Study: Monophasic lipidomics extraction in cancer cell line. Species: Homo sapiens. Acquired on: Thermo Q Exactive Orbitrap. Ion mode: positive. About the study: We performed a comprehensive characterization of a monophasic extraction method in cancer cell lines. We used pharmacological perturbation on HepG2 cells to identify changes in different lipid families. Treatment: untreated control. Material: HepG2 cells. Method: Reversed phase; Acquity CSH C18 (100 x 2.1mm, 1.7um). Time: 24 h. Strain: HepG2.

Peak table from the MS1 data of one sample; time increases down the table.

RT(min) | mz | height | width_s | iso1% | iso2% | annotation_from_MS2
7.85 | 812.5439 | 1.4e7 | 8 | 46 | - |
7.87 | 758.5689 | 2.9e9 | 7 | 48 | 13 |
7.87 | 904.5904 | 2.0e8 | 5 | 54 | 16 |
7.87 | 887.5636 | 3.4e7 | 5 | 49 | 16 |
7.90 | 808.5840 | 3.4e8 | 7 | 52 | 15 |
7.90 | 717.5919 | 3.7e7 | 5 | 44 | 10 | C40H81N2O6P [M+H]+
7.90 | 930.6054 | 1.3e7 | 5 | 67 | 17 | PI 40:5, C49H85O13P [M+NH4]+
7.90 | 820.5831 | 8.4e6 | 9 | 44 | - |
7.92 | 790.5372 | 5.8e8 | 6 | 50 | 14 | PE 40:7, C45H76NO8P [M+H]+
7.92 | 664.4910 | 8.7e6 | 5 | 45 | - |
7.96 | 705.5913 | 3.4e8 | 6 | 44 | 11 | C39H82N2O6P+
7.96 | 720.5549 | 2.2e8 | 5 | 44 | 11 | C39H79NO8P+
7.96 | 740.5221 | 1.6e8 | 5 | 46 | 12 | PE 36:4, C41H74NO8P [M+H]+
7.96 | 762.5267 | 5.4e7 | 10 | 42 | - | PS 34:1, C40H76NO10P [M+H]+
7.96 | 834.5998 | 4.4e7 | 7 | 56 | 19 |
7.98 | 766.5608 | 2.5e7 | 5 | 45 | 12 | PG 34:1, C40H77O10P [M+NH4]+
7.98 | 700.5727 | 2.5e7 | 5 | 46 | 12 | HexCer 34:1;O2, C40H77NO8 [M+H]+
7.99 | 577.5190 | 1.3e7 | 5 | 36 | 10 | C37H69O4+
8.01 | 758.6418 | 1.8e7 | 7 | 50 | - |
8.01 | 780.5500 | 1.5e7 | 7 | 55 | - | C42H80NO8P [M+Na]+
8.01 | 762.5793 | 1.0e7 | 7 | - | - |
8.03 | 812.5425 | 2.1e8 | 6 | 49 | 15 |
8.03 | 758.4976 | 2.0e7 | 7 | 52 | - |
8.03 | 758.5129 | 1.7e7 | 7 | 55 | - |
8.03 | 758.6617 | 7.0e6 | 16 | 48 | - |
8.03 | 758.4770 | 6.3e6 | 7 | 50 | - |
8.03 | 908.6111 | 6.2e6 | 9 | - | - |
8.05 | 690.5070 | 2.1e8 | 5 | 43 | 10 |
8.06 | 838.5580 | 5.1e7 | 6 | 51 | 14 |
8.06 | 820.5849 | 8.7e6 | 5 | 66 | - | C47H82NO8P [M+H]+
8.08 | 770.5687 | 1.4e8 | 5 | 48 | 13 |
8.08 | 892.5898 | 3.2e7 | 5 | 52 | 18 |
8.08 | 615.5347 | 7.8e6 | 5 | 48 | 10 |
8.08 | 875.5619 | 7.1e6 | 5 | 43 | - |
8.10 | 784.5841 | 1.6e9 | 9 | 49 | 13 |
8.10 | 740.5230 | 6.8e8 | 4 | 46 | 12 | C41H75NO8P+
8.10 | 717.5907 | 7.4e7 | 6 | 41 | 11 |
8.10 | 599.5032 | 6.2e6 | 4 | 43 | - |
8.14 | 716.5232 | 3.9e8 | 6 | 44 | 11 | C39H75NO8P+
8.14 | 778.5936 | 6.4e6 | 5 | 35 | - |
8.15 | 720.5542 | 5.1e8 | 6 | 44 | 11 | C39H79NO8P+
8.15 | 880.5901 | 3.7e7 | 6 | 49 | 16 | PI 36:2, C45H83O13P [M+NH4]+
8.15 | 603.5345 | 1.2e7 | 5 | 40 | 10 |
8.15 | 778.5366 | 1.0e7 | 6 | 52 | - | C44H77NO8P+
8.15 | 863.5639 | 8.5e6 | 6 | 54 | 17 |
8.17 | 796.5834 | 1.1e8 | 6 | 50 | 14 |
8.19 | 766.5380 | 9.4e8 | 5 | 49 | 14 | PE 38:5, C43H76NO8P [M+H]+
8.19 | 834.5998 | 5.5e7 | 6 | 52 | - | C48H84NO8P [M+H]+
8.19 | 625.5190 | 6.8e6 | 6 | 44 | - | C39H70NaO4+
8.21 | 792.5520 | 3.3e7 | 7 | 50 | - | PE 40:6, C45H78NO8P [M+H]+
8.21 | 788.5440 | 2.3e7 | 10 | 49 | - | PS 36:2, C42H78NO10P [M+H]+
8.21 | 716.5567 | 1.4e7 | 5 | 43 | - |
8.24 | 930.6065 | 9.4e6 | 5 | 54 | - | PI 40:5, C49H85O13P [M+NH4]+
8.26 | 746.5700 | 1.3e9 | 6 | 46 | 12 |
8.26 | 860.6150 | 1.5e7 | 7 | 58 | 17 |
8.26 | 806.5665 | 7.9e6 | 9 | - | - | C44H82NNaO8P+
8.28 | 800.5422 | 8.2e6 | 6 | 47 | 16 | PS 37:3, C43H78NO10P [M+H]+
8.30 | 629.5502 | 1.3e7 | 10 | 46 | 12 | C41H73O4+
8.30 | 889.5796 | 9.8e6 | 10 | 51 | 15 |
8.30 | 719.6072 | 8.9e6 | 5 | 41 | 11 | SM 35:0;O2, C40H83N2O6P [M+H]+
8.30 | 792.5886 | 7.0e6 | 6 | 41 | 16 |
8.31 | 906.6061 | 5.2e7 | 10 | 55 | 17 | PI 38:3, C47H85O13P [M+NH4]+
8.31 | 1194.8178 | 1.5e7 | 4 | 86 | 33 |
8.31 | 778.5381 | 1.3e7 | 5 | 49 | - | C44H77NO8P+
8.33 | 810.5998 | 4.8e8 | 10 | 50 | 14 | C46H85NO8P+
8.33 | 728.5233 | 3.6e7 | 5 | 48 | 12 |
8.35 | 772.5850 | 5.9e8 | 7 | 49 | 13 | C43H82NO8P [M+H]+
8.35 | 742.5391 | 3.4e8 | 7 | 45 | 12 | PE 36:3, C41H76NO8P [M+H]+
8.35 | 778.5947 | 1.9e7 | 6 | 49 | 13 |
8.37 | 718.5750 | 1.4e7 | 7 | 41 | 10 | PC O-32:1, C40H80NO7P [M+H]+
8.37 | 764.5204 | 1.0e7 | 7 | 45 | - | C41H76NNaO8P+
8.37 | 932.6222 | 9.2e6 | 7 | 52 | 16 | PI 40:4, C49H87O13P [M+NH4]+
8.38 | 822.5990 | 1.1e7 | 7 | 51 | 19 | C47H85NO8P+
8.40 | 838.5581 | 2.1e7 | 5 | 48 | - |
8.40 | 906.6510 | 6.6e6 | 4 | 55 | 16 |
8.42 | 754.5385 | 6.4e7 | 6 | 48 | 13 |
8.42 | 814.5585 | 4.2e7 | 10 | 49 | 13 |
8.47 | 719.6071 | 1.2e7 | 6 | 44 | 11 | C40H83N2O6P [M+H]+
8.47 | 794.6049 | 6.7e6 | 6 | 53 | 8 | C46H84NO7P [M+H]+
8.49 | 734.5702 | 1.4e8 | 5 | 47 | - |
8.51 | 798.5996 | 5.5e7 | 9 | 51 | 14 | C45H85NO8P+
8.51 | 911.5612 | 1.4e7 | 7 | 55 | 17 | C47H85NaO13P+
8.51 | 818.5674 | 7.6e6 | 7 | 55 | 19 | C47H81NO8P+
8.53 | 906.6062 | 5.0e8 | 5 | 53 | 17 | PI 38:3, C47H85O13P [M+NH4]+
8.53 | 834.6000 | 1.8e8 | 6 | 53 | 21 |
8.53 | 629.5505 | 1.2e8 | 5 | 46 | 10 |
8.53 | 889.5801 | 1.0e8 | 5 | 52 | 14 |
8.53 | 704.5231 | 2.2e7 | 7 | 43 | - | C38H75NO8P+
8.53 | 932.6224 | 8.5e6 | 7 | 60 | 29 | PI 40:4, C49H87O13P [M+NH4]+
8.54 | 784.5853 | 1.9e9 | 6 | 49 | 14 |
8.56 | 792.5525 | 2.9e7 | 7 | 48 | - | PE 40:6, C45H78NO8P [M+H]+
8.56 | 860.6153 | 2.3e7 | 6 | 59 | 19 |
8.56 | 806.5668 | 8.7e6 | 7 | 53 | 19 |
8.58 | 731.6071 | 4.4e8 | 5 | 47 | 11 | C41H84N2O6P+
8.58 | 768.5537 | 1.2e8 | 7 | 48 | 13 |
8.58 | 754.5378 | 2.4e7 | 5 | 45 | - |
8.58 | 837.6179 | 1.5e7 | 13 | 29 | 7 |
8.60 | 810.5999 | 5.7e8 | 6 | 52 | 14 | C46H85NO8P+
8.60 | 730.5397 | 3.3e7 | 7 | 50 | - | C40H77NO8P+
8.60 | 894.6060 | 7.4e6 | 5 | 45 | - | PI 37:2, C46H85O13P [M+NH4]+
8.62 | 734.5702 | 3.0e9 | 5 | 45 | 11 |
8.62 | 756.5500 | 1.8e7 | 6 | 44 | - |
8.62 | 780.5517 | 7.8e6 | 6 | 50 | - | C44H79NO8P+
8.64 | 890.6536 | 6.6e6 | 6 | 63 | - | C48H91NO13 [M+H]+
8.65 | 734.5170 | 2.5e7 | 5 | - | - |
8.69 | 782.5645 | 2.1e7 | 9 | 50 | - | C42H82NNaO8P+
8.69 | 882.6075 | 1.1e7 | 6 | 52 | 12 |
8.69 | 862.6339 | 7.2e6 | 7 | 53 | - | C50H88NO8P [M+H]+
8.71 | 760.5855 | 7.3e9 | 8 | 47 | 13 |
8.71 | 814.5580 | 5.5e7 | 6 | 43 | 15 |
8.71 | 760.0323 | 9.5e6 | 8 | 43 | 13 |
8.72 | 761.1216 | 7.4e6 | 5 | 43 | - |
8.74 | 760.4930 | 1.7e7 | 8 | 48 | - |
8.74 | 920.6235 | 7.9e6 | 4 | 57 | - | PI 39:3, C48H87O13P [M+NH4]+
8.74 | 760.4729 | 7.7e6 | 8 | 52 | - |
8.76 | 760.5293 | 6.0e7 | 9 | 47 | 12 |
8.76 | 757.6240 | 1.7e7 | 6 | 47 | 13 |
8.80 | 786.6004 | 4.0e9 | 9 | 49 | 14 | C44H85NO8P+
8.80 | 792.5522 | 2.6e8 | 5 | 52 | 14 | PE 40:6, C45H78NO8P [M+H]+
8.80 | 810.5987 | 1.1e8 | 5 | 48 | - | C46H85NO8P+
8.82 | 742.5392 | 3.2e8 | 5 | 47 | 12 |
8.82 | 818.5690 | 1.5e7 | 5 | 56 | - | PE 42:7, C47H80NO8P [M+H]+
8.83 | 836.6154 | 4.4e7 | 6 | 56 | 15 |
8.83 | 908.6211 | 1.8e7 | 8 | 56 | 17 | PI 38:2, C47H87O13P [M+NH4]+
8.83 | 808.5812 | 1.6e7 | 9 | 54 | - |
8.83 | 631.5658 | 6.2e6 | 7 | 42 | - |
8.85 | 538.5196 | 4.1e7 | 5 | 37 | 8 | Cer 34:1;O2, C34H67NO3 [M+H]+
8.85 | 520.5088 | 2.4e7 | 5 | 37 | 8 | Cer 34:1;O2, C34H67NO3 [M+H-H2O]+
8.88 | 768.5546 | 5.1e8 | 6 | 48 | 13 |
8.90 | 790.5592 | 2.0e7 | 9 | 46 | - |
8.90 | 692.5230 | 1.9e7 | 6 | 45 | 10 | PE 32:0, C37H74NO8P [M+H]+
8.92 | 748.5859 | 4.0e8 | 6 | 47 | 12 | C41H82NO8P [M+H]+
8.92 | 745.6232 | 1.6e7 | 5 | 46 | 14 | SM 37:1;O2, C42H85N2O6P [M+H]+
8.95 | 812.6154 | 4.4e8 | 10 | 52 | 15 |
8.97 | 733.6224 | 1.1e8 | 6 | 49 | 12 | C41H85N2O6P [M+H]+
8.97 | 740.5203 | 9.7e6 | 6 | 42 | - | C39H76NO8P [M+Na]+
8.97 | 756.5546 | 7.5e6 | 9 | 50 | - |
8.99 | 718.5389 | 3.7e8 | 6 | 46 | 11 | C39H77NO8P+
8.99 | 728.6037 | 8.4e6 | 5 | 45 | 12 | HexCer 36:1;O2, C42H81NO8 [M+H]+
9.01 | 774.6007 | 2.8e8 | 18 | 48 | - |
9.01 | 809.6519 | 7.1e6 | 7 | 51 | 14 |
9.02 | 798.5998 | 5.0e7 | 5 | 47 | - | C45H85NO8P+
9.02 | 908.6219 | 3.6e7 | 5 | 58 | 15 | PI 38:2, C47H87O13P [M+NH4]+
9.02 | 631.5662 | 1.2e7 | 4 | 49 | 12 |
9.02 | 891.5951 | 7.5e6 | 4 | 59 | 16 |
9.04 | 768.5540 | 7.5e8 | 5 | 49 | 13 |
9.04 | 824.6153 | 1.6e7 | 7 | 54 | 16 | C47H86NO8P [M+H]+
9.06 | 744.5549 | 3.9e8 | 7 | 47 | 13 |
9.06 | 790.5313 | 8.1e6 | 6 | 54 | - |
9.08 | 794.5684 | 6.8e7 | 5 | 53 | 15 |
9.08 | 718.5748 | 2.1e7 | 5 | 45 | - |
9.08 | 663.4539 | 1.5e7 | 7 | 45 | 10 |
9.08 | 771.6373 | 1.3e7 | 5 | 49 | 13 |
9.08 | 680.4807 | 8.4e6 | 7 | 46 | 12 |
9.09 | 748.5858 | 9.4e7 | 5 | 47 | 11 | C41H82NO8P [M+H]+
9.09 | 745.6218 | 5.9e7 | 5 | 49 | 12 |
9.09 | 764.5745 | 1.2e7 | 6 | 50 | 15 |
9.09 | 862.6314 | 7.5e6 | 7 | 58 | - |
9.11 | 750.5590 | 1.9e7 | 6 | 50 | 15 |
9.11 | 766.5361 | 9.3e6 | 18 | 43 | - |
9.15 | 744.5891 | 2.4e7 | 6 | 44 | - |
9.15 | 836.6153 | 1.4e7 | 6 | 53 | - |
9.15 | 934.6378 | 8.4e6 | 5 | 57 | 18 | PI 40:3, C49H89O13P [M+NH4]+
9.15 | 796.6206 | 6.6e6 | 6 | 43 | - |
9.18 | 776.6069 | 3.6e7 | 18 | 19 | 2 |
9.18 | 540.5353 | 3.5e7 | 5 | 39 | 8 |
9.20 | 770.5703 | 3.8e7 | 9 | 47 | 15 | C43H81NO8P+
9.20 | 838.6309 | 3.7e7 | 10 | 54 | 15 |
9.20 | 720.5909 | 1.3e7 | 6 | 46 | 12 | C40H83NO7P+
9.20 | 1068.6861 | 9.3e6 | 5 | 66 | 25 |
9.20 | 797.6534 | 7.9e6 | 6 | 56 | 15 | C46H90N2O6P+
9.20 | 988.7294 | 6.7e6 | 4 | 59 | 20 |
9.20 | 770.6055 | 6.5e6 | 12 | 41 | - |
9.22 | 800.6161 | 1.5e8 | 7 | 50 | 14 |
9.22 | 771.6377 | 6.2e6 | 5 | 53 | 14 |
9.24 | 762.6010 | 7.1e7 | 8 | 45 | 13 | C42H84NO8P [M+H]+
9.25 | 746.6067 | 3.1e7 | 7 | 49 | 11 |
9.25 | 732.5551 | 1.2e7 | 10 | 49 | - |
9.27 | 756.5547 | 4.1e7 | 6 | 47 | 14 | PE 37:3, C42H78NO8P [M+H]+
9.30 | 782.5698 | 6.5e6 | 8 | 49 | - |
9.35 | 658.5415 | 7.9e6 | 6 | 47 | 12 |
9.37 | 826.6318 | 7.1e6 | 11 | 49 | 15 |
9.39 | 794.5699 | 1.2e7 | 5 | 49 | - |
9.41 | 684.5570 | 6.2e6 | 6 | 47 | 13 | DG 40:7, C43H70O5 [M+NH4]+
9.42 | 770.5706 | 4.5e7 | 7 | 47 | 13 | C43H81NO8P+
9.46 | 812.6169 | 2.7e8 | 5 | 51 | 15 |
9.46 | 838.6311 | 4.7e7 | 6 | 53 | 15 |
9.46 | 732.5550 | 1.4e7 | 6 | 45 | - |
9.47 | 758.5710 | 6.7e6 | 9 | 48 | - |
9.52 | 785.6528 | 1.3e8 | 5 | 52 | 14 |
9.53 | 784.5826 | 8.3e6 | 6 | 51 | - |
9.55 | 762.6014 | 4.2e8 | 5 | 47 | 13 | C42H84NO8P [M+H]+
9.56 | 759.6386 | 2.6e8 | 6 | 49 | 13 | C43H88N2O6P+
9.56 | 918.6866 | 8.7e6 | 5 | 61 | 21 | C50H95NO13 [M+H]+
9.56 | 558.5094 | 6.2e6 | 5 | 35 | 6 | DG 30:0, C33H64O5 [M+NH4]+
9.62 | 788.6166 | 1.3e9 | 8 | 50 | 14 | C44H87NO8P+
9.62 | 814.6306 | 3.3e8 | 8 | 53 | 15 | C46H88NO8P [M+H]+
9.62 | 810.5970 | 2.4e7 | 7 | 53 | - |
9.62 | 908.5741 | 9.1e6 | 7 | 47 | 15 |
9.62 | 549.4878 | 7.0e6 | 6 | 40 | 7 | C35H66O5 [M+H-H2O]+
9.65 | 811.6675 | 8.7e7 | 8 | 52 | 15 | C47H92N2O6P+
9.65 | 584.5250 | 2.9e7 | 6 | 39 | 8 | DG 32:1, C35H66O5 [M+NH4]+
9.69 | 785.6535 | 1.0e8 | 6 | 52 | 14 |
9.71 | 770.5708 | 4.2e8 | 5 | 48 | 13 | PE 38:3, C43H80NO8P [M+H]+
9.71 | 610.5409 | 4.9e7 | 6 | 42 | 9 |
9.71 | 792.5509 | 2.0e7 | 6 | 48 | 12 |
9.71 | 796.5847 | 1.8e7 | 6 | 48 | 13 | PE 40:4, C45H82NO8P [M+H]+
9.71 | 575.5037 | 8.0e6 | 6 | 42 | 8 |
9.72 | 615.4962 | 6.8e6 | 6 | 43 | 10 |
9.75 | 840.6474 | 2.0e7 | 13 | 53 | 17 |
9.80 | 566.5515 | 4.7e7 | 5 | 41 | 8 | Cer 36:1;O2, C36H71NO3 [M+H]+
9.80 | 548.5409 | 2.1e7 | 5 | 41 | 7 |
9.80 | 653.6563 | 1.3e7 | 5 | 47 | 10 |
9.80 | 720.5549 | 1.0e7 | 5 | 44 | 11 | C39H79NO8P+
9.82 | 776.6172 | 1.7e7 | 9 | 49 | - |
9.86 | 787.6691 | 4.4e7 | 6 | 51 | 14 |
9.86 | 802.6323 | 2.5e7 | 7 | 52 | 17 | C45H88NO8P [M+H]+
9.88 | 746.5710 | 1.0e8 | 6 | 46 | 12 |
9.88 | 761.6537 | 5.0e7 | 5 | 50 | 13 |
9.88 | 772.5857 | 2.1e7 | 6 | 49 | 13 | C43H83NO8P+
9.88 | 768.5522 | 1.1e7 | 8 | 47 | - |
9.90 | 756.6359 | 1.4e7 | 6 | 50 | 15 | HexCer 38:1;O2, C44H85NO8 [M+H]+
9.90 | 636.5570 | 1.4e7 | 6 | 46 | 10 | DG 36:3, C39H70O5 [M+NH4]+
9.90 | 822.6009 | 9.8e6 | 5 | 54 | 18 | C47H85NO8P+
9.92 | 592.5673 | 1.0e7 | 4 | 42 | 9 |
9.96 | 799.6697 | 9.8e7 | 5 | 53 | 15 | C46H92N2O6P+
10.01 | 773.6548 | 5.0e7 | 5 | 51 | 14 | C44H90N2O6P+
10.11 | 568.5678 | 2.2e7 | 5 | 41 | 9 | Cer 36:0;O2, C36H73NO3 [M+H]+
10.16 | 988.7317 | 1.7e7 | 5 | 60 | 21 |
10.16 | 1010.7131 | 1.2e7 | 5 | 62 | 21 |
10.28 | 801.6863 | 7.5e6 | 6 | 53 | 15 |
10.36 | 972.7344 | 1.1e7 | 5 | 64 | 21 | C54H101NO13 [M+H]+
10.37 | 813.6846 | 7.7e8 | 5 | 53 | 15 | C47H94N2O6P+
10.37 | 933.6429 | 7.8e6 | 6 | 47 | 15 |
10.38 | 835.6646 | 2.0e7 | 6 | 52 | 15 | C47H93N2NaO6P+
10.39 | 816.6468 | 3.2e7 | 8 | 51 | 14 | C46H90NO8P [M+H]+
10.39 | 790.6328 | 1.2e7 | 6 | 47 | 14 | C44H89NO8P+
10.41 | 946.7182 | 1.8e7 | 5 | 58 | 20 | C52H99NO13 [M+H]+
10.42 | 787.6697 | 3.4e8 | 6 | 51 | 14 |
10.43 | 842.6621 | 2.0e7 | 6 | 52 | 14 | C48H92NO8P [M+H]+
10.43 | 809.6501 | 1.1e7 | 6 | 48 | 13 |
10.43 | 551.5036 | 8.3e6 | 5 | 38 | 8 |
10.44 | 586.5409 | 2.8e7 | 5 | 39 | 8 | DG 32:0, C35H68O5 [M+NH4]+
10.44 | 591.4963 | 1.3e7 | 5 | 39 | 8 |
10.48 | 577.5195 | 3.0e7 | 5 | 40 | 9 |
10.48 | 826.6764 | 1.4e7 | 5 | 55 | 17 |
10.48 | 848.6575 | 1.0e7 | 5 | 53 | 19 | C48H91NNaO9+
10.48 | 313.2737 | 1.0e7 | 6 | 21 | 2 | C19H37O3+
10.49 | 612.5569 | 1.3e8 | 5 | 42 | 10 | DG 34:1, C37H70O5 [M+NH4]+
10.49 | 617.5116 | 4.5e7 | 6 | 43 | 10 |
10.50 | 339.2895 | 9.0e6 | 7 | 23 | 3 | C21H39O3+
10.53 | 638.5724 | 6.8e7 | 6 | 44 | 11 | DG 36:2, C39H72O5 [M+NH4]+
10.53 | 603.5358 | 1.5e7 | 6 | 43 | 9 |
10.54 | 643.5273 | 2.8e7 | 6 | 43 | 9 |
10.59 | 279.1593 | 1.6e7 | 194 | 18 | 2 | C16H23O4+
10.64 | 827.7009 | 2.2e7 | 5 | 55 | 16 |
10.64 | 620.5985 | 2.0e7 | 5 | 45 | 11 |
10.65 | 707.7032 | 6.5e6 | 5 | 47 | 12 |
10.65 | 602.5877 | 6.5e6 | 5 | 45 | 10 | C40H76NO2+
10.68 | 815.7005 | 6.6e7 | 5 | 53 | 15 |
10.68 | 594.5829 | 3.7e7 | 5 | 42 | 9 |
10.68 | 810.6828 | 1.6e7 | 5 | 55 | 16 | HexCer 42:2;O2, C48H91NO8 [M+H]+
10.68 | 576.5722 | 1.5e7 | 5 | 43 | - |
10.68 | 681.6873 | 1.2e7 | 4 | 52 | 12 |
10.68 | 801.6855 | 1.0e7 | 5 | 51 | 14 |
10.72 | 789.6856 | 2.4e7 | 5 | 51 | 14 |
10.72 | 784.6677 | 2.1e7 | 5 | 52 | 14 | HexCer 40:1;O2, C46H89NO8 [M+H]+
10.72 | 806.6488 | 7.8e6 | 5 | 53 | 16 |
10.73 | 646.6142 | 2.3e7 | 5 | 47 | 11 | C42H79NO3 [M+H]+
10.73 | 733.7193 | 6.9e6 | 5 | 53 | 14 |
10.73 | 628.6034 | 6.7e6 | 5 | 47 | - | C42H78NO2+
10.78 | 620.5989 | 1.5e7 | 5 | 45 | 11 | C40H77NO3 [M+H]+
10.78 | 827.7013 | 1.3e7 | 5 | 60 | 17 |
10.83 | 801.6860 | 7.6e7 | 5 | 53 | 15 |
10.93 | 622.6147 | 9.6e6 | 5 | 44 | 10 |
10.95 | 596.5992 | 1.1e7 | 5 | 43 | 10 | C38H78NO3+
11.03 | 634.6147 | 1.8e7 | 5 | 47 | 11 | Cer 41:2;O2, C41H79NO3 [M+H]+
11.08 | 608.5992 | 1.0e7 | 5 | 43 | 10 | Cer 39:1;O2, C39H77NO3 [M+H]+
11.11 | 798.6836 | 6.2e6 | 5 | 53 | 15 | HexCer 41:1;O2, C47H91NO8 [M+H]+
11.21 | 815.7011 | 1.5e8 | 5 | 54 | 15 |
11.25 | 640.5884 | 8.9e6 | 6 | 43 | 11 | DG 36:1, C39H74O5 [M+NH4]+
11.40 | 648.6294 | 1.1e8 | 5 | 48 | 12 |
11.40 | 630.6189 | 3.3e7 | 5 | 46 | 11 | C42H80NO2+
11.40 | 749.7492 | 1.4e7 | 5 | 56 | 14 |
11.40 | 670.6105 | 1.3e7 | 5 | 47 | 11 |
11.41 | 735.7340 | 3.1e7 | 5 | 51 | 14 |
11.45 | 604.6035 | 1.9e7 | 4 | 44 | 11 |
11.46 | 622.6142 | 5.5e7 | 4 | 45 | 11 | Cer 40:1;O2, C40H79NO3 [M+H]+
11.46 | 709.7184 | 1.4e7 | 4 | 52 | 13 |
11.46 | 723.7340 | 6.5e6 | 4 | 51 | 14 |
11.47 | 812.6980 | 1.1e7 | 4 | 54 | 16 | HexCer 42:1;O2, C48H93NO8 [M+H]+
11.49 | 817.7163 | 8.9e6 | 5 | 52 | 15 |
11.63 | 662.6455 | 8.4e6 | 4 | 48 | 12 |
11.67 | 650.6457 | 3.9e7 | 4 | 48 | 12 |
11.71 | 624.6303 | 2.2e7 | 4 | 45 | 11 | Cer 40:0;O2, C40H81NO3 [M+H]+
11.75 | 662.6458 | 6.3e6 | 4 | 47 | 13 | Cer 43:2;O2, C43H83NO3 [M+H]+
11.81 | 636.6302 | 2.9e7 | 4 | 46 | 11 | Cer 41:1;O2, C41H81NO3 [M+H]+
11.81 | 723.7348 | 6.4e6 | 4 | 52 | 14 |
11.82 | 618.6194 | 1.0e7 | 4 | 45 | 11 |
12.06 | 638.6460 | 6.8e6 | 4 | 47 | 11 |
12.17 | 650.6455 | 3.1e7 | 4 | 48 | 11 | Cer 42:1;O2, C42H83NO3 [M+H]+
12.17 | 632.6348 | 9.2e6 | 5 | 47 | 11 | C42H82NO2+
12.17 | 737.7501 | 6.5e6 | 4 | 53 | 14 |
12.19 | 367.3363 | 7.8e6 | 5 | 31 | 4 |
12.40 | 652.6617 | 8.7e6 | 4 | 47 | 12 | Cer 42:0;O2, C42H85NO3 [M+H]+
12.75 | 882.7343 | 2.2e7 | 4 | 67 | 22 |
12.78 | 764.6773 | 7.4e6 | 14 | 52 | 15 |
12.85 | 367.3364 | 2.3e7 | 5 | 30 | 4 |
12.94 | 790.6929 | 9.2e6 | 9 | 56 | 18 | TG 46:3, C49H88O6 [M+NH4]+
12.99 | 816.7085 | 6.2e6 | 16 | 61 | - | TG 48:4, C51H90O6 [M+NH4]+
13.04 | 866.7240 | 9.1e6 | 5 | 64 | 21 | TG 52:7, C55H92O6 [M+NH4]+
13.25 | 880.7184 | 1.3e7 | 4 | 66 | 22 |
13.31 | 740.6770 | 1.1e7 | 4 | 49 | 13 |
13.32 | 766.6926 | 9.7e7 | 5 | 53 | 15 | TG 44:1, C47H88O6 [M+NH4]+
13.32 | 836.7691 | 1.0e7 | 5 | 59 | 18 |
13.35 | 792.7080 | 1.6e8 | 7 | 56 | 17 |
13.35 | 862.7849 | 1.4e7 | 9 | 62 | 19 |
13.35 | 575.5034 | 6.5e6 | 7 | 41 | 8 |
13.39 | 868.7379 | 6.3e6 | 10 | - | - |
13.41 | 818.7229 | 1.2e8 | 9 | 59 | 19 |
13.42 | 888.8007 | 1.1e7 | 10 | 64 | - |
13.45 | 844.7381 | 4.8e7 | 10 | 62 | - | TG 50:4, C53H94O6 [M+NH4]+
13.54 | 868.7381 | 1.3e7 | 5 | 63 | - | TG 52:6, C55H94O6 [M+NH4]+
13.55 | 894.7536 | 4.5e7 | 5 | 65 | - | TG 54:7, C57H96O6 [M+NH4]+
13.57 | 920.7690 | 2.9e7 | 7 | 69 | - |
13.57 | 700.6269 | 9.8e6 | 4 | 45 | 12 |
13.58 | 780.7076 | 1.4e7 | 4 | 55 | 15 | TG 45:1, C48H90O6 [M+NH4]+
13.59 | 806.7236 | 2.3e7 | 7 | 58 | 17 | TG 47:2, C50H92O6 [M+NH4]+
13.68 | 832.7392 | 1.5e7 | 12 | 59 | - | TG 49:3, C52H94O6 [M+NH4]+
13.74 | 870.7542 | 3.9e7 | 8 | 64 | - |
13.74 | 896.7694 | 3.8e7 | 7 | 66 | - |
13.74 | 858.7543 | 1.1e7 | 9 | 59 | - | TG 51:4, C54H96O6 [M+NH4]+
13.79 | 768.7081 | 4.1e7 | 5 | 54 | 15 |
13.79 | 864.7996 | 3.2e7 | 6 | 64 | 20 |
13.79 | 878.8153 | 1.0e7 | 6 | 59 | 19 |
13.79 | 799.6786 | 8.0e6 | 7 | 55 | 16 |
13.81 | 794.7240 | 4.7e8 | 5 | 54 | 16 |
13.82 | 549.4877 | 6.2e6 | 8 | 42 | 8 | C35H65O4+
13.83 | 820.7391 | 1.0e9 | 7 | 58 | 18 | TG 48:2, C51H94O6 [M+NH4]+
13.83 | 890.8158 | 5.2e7 | 9 | 61 | 19 |
13.84 | 846.7539 | 6.8e8 | 10 | 60 | 19 | TG 50:3, C53H96O6 [M+NH4]+
13.84 | 825.6936 | 1.5e7 | 9 | 61 | 17 | C51H94O6 [M+Na]+
13.88 | 714.6184 | 6.5e6 | 4 | 63 | 16 | CE 22:6, C49H76O2 [M+NH4]+
13.89 | 916.8317 | 4.4e7 | 10 | 63 | - |
13.89 | 851.7085 | 1.8e7 | 10 | 59 | 19 | C53H96O6 [M+Na]+
13.89 | 884.7686 | 7.2e6 | 11 | 71 | - | TG 53:5, C56H98O6 [M+NH4]+
13.90 | 872.7692 | 2.8e8 | 9 | 64 | - |
13.94 | 877.7242 | 1.1e7 | 9 | 60 | - |
13.96 | 942.8471 | 1.7e7 | 9 | 68 | - |
13.98 | 910.7846 | 6.6e6 | 7 | 66 | - | TG 55:6, C58H100O6 [M+NH4]+
13.99 | 922.7847 | 1.3e8 | 5 | 66 | - |
13.99 | 896.7694 | 3.7e7 | 5 | 62 | - | TG 54:6, C57H98O6 [M+NH4]+
13.99 | 927.7399 | 6.4e6 | 5 | 66 | - |
14.01 | 948.7999 | 7.3e7 | 5 | 67 | - |
14.03 | 808.7395 | 8.7e7 | 6 | 54 | 17 |
14.03 | 878.8160 | 1.0e7 | 6 | 65 | 20 |
14.04 | 834.7551 | 2.0e8 | 6 | 59 | 18 | TG 49:2, C52H96O6 [M+NH4]+
14.04 | 860.7701 | 1.4e8 | 9 | 60 | 20 | TG 51:3, C54H98O6 [M+NH4]+
14.04 | 904.8317 | 2.0e7 | 6 | 64 | 22 |
14.04 | 930.8472 | 1.3e7 | 20 | 67 | - |
14.04 | 839.7100 | 7.9e6 | 6 | 61 | 19 |
14.09 | 956.8611 | 6.5e6 | 7 | 65 | - |
14.11 | 886.7851 | 4.3e7 | 8 | 64 | 23 | TG 53:4, C56H100O6 [M+NH4]+
14.14 | 903.7404 | 8.2e6 | 8 | 62 | 21 |
14.16 | 898.7848 | 1.4e8 | 14 | 63 | - |
14.16 | 924.8006 | 1.4e8 | 5 | 68 | 24 | TG 56:6, C59H102O6 [M+NH4]+
14.16 | 951.8190 | 2.8e7 | 11 | 39 | 10 |
14.16 | 929.7557 | 8.3e6 | 4 | 61 | 22 | C59H102NaO6+
14.16 | 968.8625 | 8.1e6 | 14 | 66 | 34 |
14.16 | 994.8789 | 6.7e6 | 5 | 81 | 32 |
14.20 | 918.8472 | 6.6e7 | 9 | 66 | - |
14.20 | 892.8308 | 2.9e7 | 7 | 58 | 20 |
14.20 | 853.7248 | 1.9e7 | 12 | 55 | 16 | C53H98O6 [M+Na]+
14.22 | 822.7556 | 1.3e9 | 5 | 57 | 17 | TG 48:1, C51H96O6 [M+NH4]+
14.22 | 796.7394 | 7.2e7 | 4 | 55 | 16 | TG 46:0, C49H94O6 [M+NH4]+
14.22 | 549.4879 | 2.6e7 | 5 | 36 | - | C35H65O4+
14.22 | 575.5033 | 1.8e7 | 7 | 39 | - |
14.22 | 577.5194 | 1.7e7 | 5 | 41 | 6 |
14.22 | 603.5349 | 7.7e6 | 5 | 48 | 4 | C39H71O4+
14.22 | 523.4722 | 7.3e6 | 4 | 37 | - |
14.22 | 827.7107 | 6.7e6 | 6 | 55 | 15 |
14.23 | 848.7706 | 3.0e9 | 6 | 59 | 19 | TG 50:2, C53H98O6 [M+NH4]+
14.23 | 874.7850 | 1.7e9 | 9 | 61 | 20 |
14.23 | 950.8158 | 3.8e7 | 11 | - | - | TG 58:7, C61H104O6 [M+NH4]+
14.23 | 976.8320 | 1.5e7 | 6 | 71 | 20 | TG 60:8, C63H106O6 [M+NH4]+
14.29 | 944.8629 | 5.1e7 | 13 | 65 | - |
14.29 | 912.7993 | 1.3e7 | 7 | 71 | - | C58H106NO6+
14.29 | 874.8567 | 6.8e6 | 10 | 62 | - |
14.32 | 900.8001 | 5.3e8 | 8 | 65 | 23 |
14.32 | 369.3513 | 7.2e7 | 4 | 29 | 4 | C27H45+
14.32 | 879.7398 | 2.4e7 | 7 | 60 | 21 |
14.34 | 810.7548 | 1.9e7 | 6 | 57 | 17 |
14.34 | 905.7552 | 1.4e7 | 6 | 63 | 22 |
14.36 | 970.8783 | 1.9e7 | 7 | 71 | - |
14.39 | 950.8161 | 2.6e7 | 5 | 70 | - |
14.42 | 862.7864 | 5.3e8 | 5 | 60 | 19 |
14.42 | 888.8010 | 2.9e8 | 6 | 66 | 22 | TG 53:3, C56H102O6 [M+NH4]+
14.42 | 836.7711 | 1.9e8 | 8 | 61 | 18 | TG 49:1, C52H98O6 [M+NH4]+
14.42 | 932.8631 | 4.5e7 | 6 | 65 | 24 |
14.42 | 958.8786 | 2.2e7 | 8 | 67 | - |
